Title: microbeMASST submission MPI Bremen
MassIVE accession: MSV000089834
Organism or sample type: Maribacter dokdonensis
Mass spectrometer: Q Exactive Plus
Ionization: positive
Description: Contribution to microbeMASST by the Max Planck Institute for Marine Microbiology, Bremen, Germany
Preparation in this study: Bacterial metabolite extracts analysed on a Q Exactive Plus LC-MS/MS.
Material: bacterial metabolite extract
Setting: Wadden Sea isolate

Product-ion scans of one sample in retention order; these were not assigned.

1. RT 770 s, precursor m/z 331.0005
98.9841 | 100
176.9882 | 9
174.9913 | 3
67.8977 | 3
100.9880 | 2
281.8176 | 1
141.1001 | 1
180.9421 | 1

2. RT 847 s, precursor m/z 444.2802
74.0968 | 100
371.1908 | 24
139.0418 | 10
121.0314 | 6
259.0654 | 4
251.1656 | 3
105.0368 | 3
165.0573 | 1

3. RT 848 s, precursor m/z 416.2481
371.1906 | 100
139.0419 | 49
121.0313 | 37
74.0967 | 27
259.0649 | 21
251.1663 | 15
105.0368 | 8
103.0212 | 7
67.9017 | 7
165.0568 | 5
277.1826 | 5
353.1790 | 4
355.8026 | 4
241.0540 | 4

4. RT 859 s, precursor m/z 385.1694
121.0314 | 100
75.0266 | 89
93.0006 | 81
73.0109 | 70
139.0418 | 64
71.0859 | 59
77.0059 | 44
117.0364 | 40
57.0705 | 38
251.1675 | 27
89.0056 | 11
233.1559 | 10
119.0162 | 8
326.1586 | 7

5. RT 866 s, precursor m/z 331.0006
98.9842 | 100
176.9888 | 8
100.9886 | 2
174.9920 | 2
295.1299 | 2

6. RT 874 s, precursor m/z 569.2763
331.1531 | 100
381.1359 | 47
261.1122 | 43
569.2775 | 33
260.1026 | 28
380.1278 | 23
211.1299 | 14
259.0963 | 11
67.9057 | 3
334.2986 | 3
373.6626 | 3
538.7343 | 3
342.6683 | 3
194.2239 | 3

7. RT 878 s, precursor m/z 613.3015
375.1794 | 100
305.1376 | 68
331.1536 | 51
425.1612 | 49
613.3036 | 46
304.1295 | 42
381.1357 | 37
255.1559 | 35
424.1544 | 32
303.1212 | 23
261.1125 | 22
260.1042 | 21
211.1294 | 15
259.0965 | 7

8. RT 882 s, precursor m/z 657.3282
419.2054 | 100
349.1635 | 81
348.1562 | 53
299.1815 | 53
469.1866 | 49
657.3300 | 45
468.1797 | 33
375.1775 | 30
331.1548 | 27
381.1371 | 22
347.1497 | 21
261.1125 | 19
305.1370 | 8
255.1570 | 8

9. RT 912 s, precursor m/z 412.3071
74.0967 | 100
339.2184 | 22
227.0939 | 17
231.1417 | 2
208.8519 | 2
53.9116 | 1

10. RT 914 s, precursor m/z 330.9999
98.9841 | 100
176.9888 | 11
174.9919 | 5
67.0903 | 3
100.9882 | 1
116.9947 | 1
233.1649 | 1

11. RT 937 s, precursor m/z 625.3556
387.2334 | 100
625.3555 | 75
437.2161 | 64
436.2088 | 31
111.0414 | 7
155.0670 | 4
183.0982 | 4
261.1134 | 3
343.2049 | 3
255.1549 | 3
456.3371 | 2
227.1257 | 2
393.1880 | 2
271.1497 | 2

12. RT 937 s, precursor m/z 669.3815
431.2595 | 100
481.2415 | 72
669.3823 | 63
480.2339 | 35
387.2352 | 12
271.1507 | 6
304.7734 | 4
183.0997 | 4
155.0670 | 3
99.8561 | 3

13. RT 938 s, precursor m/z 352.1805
279.0921 | 100
74.0968 | 70
66.5962 | 14
66.6001 | 5
153.4384 | 3
316.4582 | 2
57.2863 | 2
71.4159 | 2
146.2747 | 2
52.8595 | 2
97.5767 | 2

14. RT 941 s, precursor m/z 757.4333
757.4362 | 100
431.2601 | 80
481.2432 | 54
387.2333 | 52
343.2068 | 46
437.2161 | 35
480.2321 | 23
393.1893 | 22
475.2856 | 22
349.1631 | 19
436.2061 | 17
299.1811 | 15
525.2670 | 8
271.1509 | 8

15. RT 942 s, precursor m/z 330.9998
98.9842 | 100
176.9879 | 11
174.9916 | 2
100.9886 | 2
116.9947 | 1
138.8622 | 1

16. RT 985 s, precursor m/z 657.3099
331.1536 | 100
381.1354 | 79
419.1885 | 57
261.1119 | 52
451.1762 | 40
469.1688 | 30
657.3116 | 29
501.1593 | 29
260.1039 | 28
380.1295 | 26
263.0366 | 16
211.1300 | 14
299.1638 | 13
259.0970 | 13

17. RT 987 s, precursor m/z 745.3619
419.2057 | 100
469.1870 | 74
349.1648 | 60
299.1829 | 44
468.1800 | 42
348.1571 | 39
539.2308 | 22
347.1470 | 18
588.2005 | 16
66.9707 | 15
589.2134 | 13
745.3578 | 13
467.1747 | 11
696.4921 | 3

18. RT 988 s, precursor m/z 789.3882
463.2312 | 100
343.2072 | 84
393.1894 | 83
513.2148 | 79
392.1825 | 59
512.2051 | 39
583.2529 | 26
469.1703 | 25
419.1875 | 25
391.1752 | 12
633.2388 | 9
393.1417 | 9
632.2253 | 7
256.1967 | 7

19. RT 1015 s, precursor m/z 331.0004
98.9842 | 100
176.9886 | 11
174.9915 | 6

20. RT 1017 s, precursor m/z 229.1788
109.1010 | 100
57.0340 | 99
95.0856 | 97
229.1772 | 71
121.1010 | 54
175.1478 | 52
97.1012 | 49
165.1631 | 49
69.0703 | 42
81.0701 | 33
83.0858 | 28
183.1736 | 15
119.0853 | 14
85.0650 | 14

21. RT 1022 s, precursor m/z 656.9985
98.9841 | 100
174.9914 | 36
176.9884 | 15
252.9954 | 5
250.9994 | 4

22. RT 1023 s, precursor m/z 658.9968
98.9842 | 100
176.9884 | 23
174.9914 | 22
252.9952 | 6
250.9990 | 1
116.9946 | 1
100.9886 | 1

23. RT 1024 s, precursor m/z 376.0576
98.9841 | 100
139.0149 | 40
77.0155 | 29
176.9887 | 22
286.8556 | 19
174.9919 | 8
268.8430 | 8
79.0128 | 6
81.0704 | 6
346.8483 | 6
252.9961 | 5
58.9347 | 5
161.9219 | 5
53.9631 | 4

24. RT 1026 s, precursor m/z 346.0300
254.2465 | 100
91.0544 | 64
98.9842 | 29
166.9542 | 27
77.0154 | 22
246.9213 | 21
224.8547 | 19
326.7830 | 17
67.9252 | 16
296.2584 | 16
338.1518 | 15

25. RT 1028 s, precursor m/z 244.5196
77.0155 | 100
230.9486 | 47
208.8838 | 21
212.9830 | 18
235.9994 | 12
212.9379 | 9
226.1790 | 8
194.9719 | 8
226.2517 | 6
190.8727 | 5
210.8497 | 5
57.0706 | 5
51.9600 | 4

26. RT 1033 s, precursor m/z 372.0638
98.9841 | 100
217.1131 | 98
66.9149 | 63
228.1196 | 62
174.9917 | 47
208.1072 | 18
139.0153 | 15
221.1355 | 11
105.0696 | 11
236.8180 | 10
334.3002 | 10

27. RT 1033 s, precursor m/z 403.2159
403.2178 | 100
302.1857 | 34
376.2584 | 28
358.2481 | 20
217.8322 | 5
154.0061 | 4
67.9077 | 4

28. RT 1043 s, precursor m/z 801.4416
525.2675 | 100
475.2855 | 97
524.2610 | 58
595.3118 | 40
523.2517 | 21
645.2882 | 20
801.4382 | 16
644.2806 | 15
659.6389 | 4
199.0930 | 4
343.3616 | 4
431.2615 | 3
439.7755 | 3

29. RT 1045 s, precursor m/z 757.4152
431.2599 | 100
481.2425 | 94
480.2346 | 52
551.2829 | 50
601.2654 | 26
479.2265 | 16
600.2614 | 15
757.4180 | 14
387.2323 | 4
183.0986 | 3
315.1752 | 3
243.1221 | 3
111.0413 | 3
227.1258 | 2

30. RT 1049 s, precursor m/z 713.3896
387.2336 | 100
437.2163 | 97
507.2584 | 72
436.2084 | 61
557.2401 | 34
556.2327 | 25
713.3883 | 21
435.2010 | 20
343.2085 | 7
271.1507 | 6
243.1190 | 4
111.0414 | 4
67.9164 | 4
155.0678 | 3
